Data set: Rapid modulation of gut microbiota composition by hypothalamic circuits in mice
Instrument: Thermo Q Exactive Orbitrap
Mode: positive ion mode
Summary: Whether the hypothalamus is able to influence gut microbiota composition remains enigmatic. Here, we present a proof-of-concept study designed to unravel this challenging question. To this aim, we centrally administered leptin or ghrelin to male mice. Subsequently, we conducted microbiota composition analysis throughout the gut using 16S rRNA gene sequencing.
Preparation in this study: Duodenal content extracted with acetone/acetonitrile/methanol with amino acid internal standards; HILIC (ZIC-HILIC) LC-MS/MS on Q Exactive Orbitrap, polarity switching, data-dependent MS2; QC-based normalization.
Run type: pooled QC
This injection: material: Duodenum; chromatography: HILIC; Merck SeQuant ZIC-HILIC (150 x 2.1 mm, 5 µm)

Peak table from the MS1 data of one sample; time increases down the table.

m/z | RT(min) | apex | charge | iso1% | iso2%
374.2280 | 8.40 | 2.9e5 | - | - | -
334.1783 | 8.40 | 2.3e5 | - | - | -
336.1910 | 8.45 | 9.7e5 | - | - | -
530.2969 | 8.45 | 3.6e5 | - | - | -
526.3141 | 8.45 | 2.9e5 | - | - | -
243.1829 | 8.50 | 8.2e5 | - | - | -
74.0964 | 8.55 | 1.0e6 | - | - | -
263.1386 | 8.55 | 8.6e5 | 1 | 18 | -
429.2705 | 8.55 | 7.3e5 | - | - | -
184.9853 | 8.55 | 1.8e5 | - | - | -
75.0310 | 8.55 | 1.8e5 | - | - | -
425.2754 | 8.55 | 1.7e5 | - | - | -
288.1913 | 8.61 | 9.5e5 | 1 | 19 | -
240.1017 | 8.61 | 8.4e5 | - | - | -
385.2441 | 8.61 | 4.5e5 | - | - | -
360.2123 | 8.61 | 3.7e5 | - | - | -
182.9850 | 8.66 | 1.1e6 | - | - | -
82.0481 | 8.66 | 9.9e5 | - | - | -
811.6682 | 8.66 | 9.7e5 | - | - | -
360.1913 | 8.66 | 6.7e5 | - | - | -
88.0757 | 8.66 | 5.1e5 | - | - | -
533.3254 | 8.66 | 3.8e5 | - | - | -
326.2072 | 8.66 | 3.1e5 | - | - | -
417.2708 | 8.66 | 2.5e5 | - | - | -
128.1071 | 8.66 | 2.5e5 | - | - | -
88.1120 | 8.66 | 2.3e5 | - | - | -
142.1227 | 8.66 | 2.1e5 | - | - | -
200.1645 | 8.66 | 2.0e5 | - | - | -
388.2535 | 8.66 | 1.8e5 | - | - | -
205.1195 | 8.66 | 1.7e5 | - | - | -
70.0652 | 8.66 | 1.5e5 | - | - | -
224.0117 | 8.66 | 1.3e5 | - | - | -
62.0603 | 8.66 | 1.1e5 | - | - | -
73.0761 | 8.66 | 1.1e5 | - | - | -
389.2390 | 8.71 | 8.4e5 | - | - | -
300.1915 | 8.71 | 7.4e5 | 1 | 15 | -
231.1700 | 8.71 | 6.9e5 | - | - | -
302.1495 | 8.71 | 5.6e5 | - | - | -
759.6349 | 8.71 | 3.7e5 | - | - | -
320.1636 | 8.71 | 3.7e5 | - | - | -
515.3168 | 8.71 | 2.3e5 | - | - | -
61.0286 | 8.71 | 1.5e5 | - | - | -
136.0755 | 8.71 | 9.6e4 | - | - | -
173.1285 | 8.77 | 1.2e6 | - | - | -
403.2547 | 8.77 | 1.1e6 | - | - | -
731.6058 | 8.77 | 1.1e6 | 1 | 37 | -
90.0549 | 8.77 | 9.8e5 | - | - | -
345.2127 | 8.77 | 8.6e5 | - | - | -
717.5899 | 8.77 | 6.9e5 | - | - | -
78.1725 | 8.77 | 6.7e5 | - | - | -
138.1219 | 8.77 | 6.1e5 | - | - | -
184.0722 | 8.77 | 4.3e5 | - | - | -
83.0807 | 8.77 | 3.8e5 | - | - | -
141.1234 | 8.77 | 3.2e5 | - | - | -
184.0650 | 8.77 | 2.8e5 | - | - | -
84.0808 | 8.82 | 1.1e6 | - | - | -
721.5849 | 8.82 | 9.8e5 | - | - | -
130.1087 | 8.82 | 8.0e5 | - | - | -
359.2283 | 8.82 | 6.9e5 | - | - | -
383.2284 | 8.82 | 6.5e5 | - | - | -
442.2657 | 8.82 | 6.4e5 | - | - | -
67.0418 | 8.82 | 5.6e5 | - | - | -
60.0447 | 8.82 | 5.4e5 | - | - | -
415.2545 | 8.82 | 5.2e5 | - | - | -
235.1108 | 8.82 | 5.1e5 | - | - | -
147.1146 | 8.82 | 3.8e5 | - | - | -
403.2009 | 8.82 | 3.2e5 | - | - | -
246.1333 | 8.82 | 1.9e5 | - | - | -
186.1125 | 8.82 | 1.8e5 | - | - | -
437.2386 | 8.82 | 1.7e5 | - | - | -
158.1175 | 8.82 | 1.3e5 | - | - | -
878.5334 | 8.82 | 1.1e5 | - | - | -
182.0481 | 8.88 | 8.2e5 | - | - | -
161.1364 | 8.88 | 6.2e5 | - | - | -
79.0291 | 8.88 | 5.9e5 | - | - | -
560.3079 | 8.88 | 3.3e5 | - | - | -
391.2005 | 8.88 | 2.1e5 | - | - | -
146.0924 | 8.88 | 9.7e4 | - | - | -
480.3446 | 8.93 | 1.2e6 | 1 | 26 | -
417.2341 | 8.93 | 3.3e5 | - | - | -
346.1968 | 8.93 | 3.2e5 | - | - | -
83.0404 | 8.93 | 2.9e5 | - | - | -
132.1381 | 8.93 | 2.9e5 | - | - | -
114.0550 | 8.93 | 2.7e5 | - | - | -
456.2813 | 8.93 | 1.5e5 | - | - | -
359.1033 | 8.93 | 1.1e5 | - | - | -
83.0667 | 8.93 | 6.4e4 | - | - | -
130.5333 | 8.93 | 5.0e4 | - | - | -
223.1076 | 8.99 | 6.2e5 | - | - | -
274.1758 | 8.99 | 5.1e5 | 1 | 15 | -
552.4023 | 8.99 | 4.7e5 | - | - | -
176.1281 | 8.99 | 3.5e5 | - | - | -
548.3705 | 8.99 | 2.2e5 | - | - | -
630.3080 | 9.04 | 1.0e6 | - | - | -
84.0574 | 9.04 | 9.2e5 | - | - | -
134.1174 | 9.04 | 3.2e5 | - | - | -
433.2653 | 9.04 | 3.2e5 | - | - | -
659.3390 | 9.04 | 2.1e5 | - | - | -
377.1845 | 9.04 | 1.3e5 | - | - | -
131.0817 | 9.04 | 1.3e5 | - | - | -
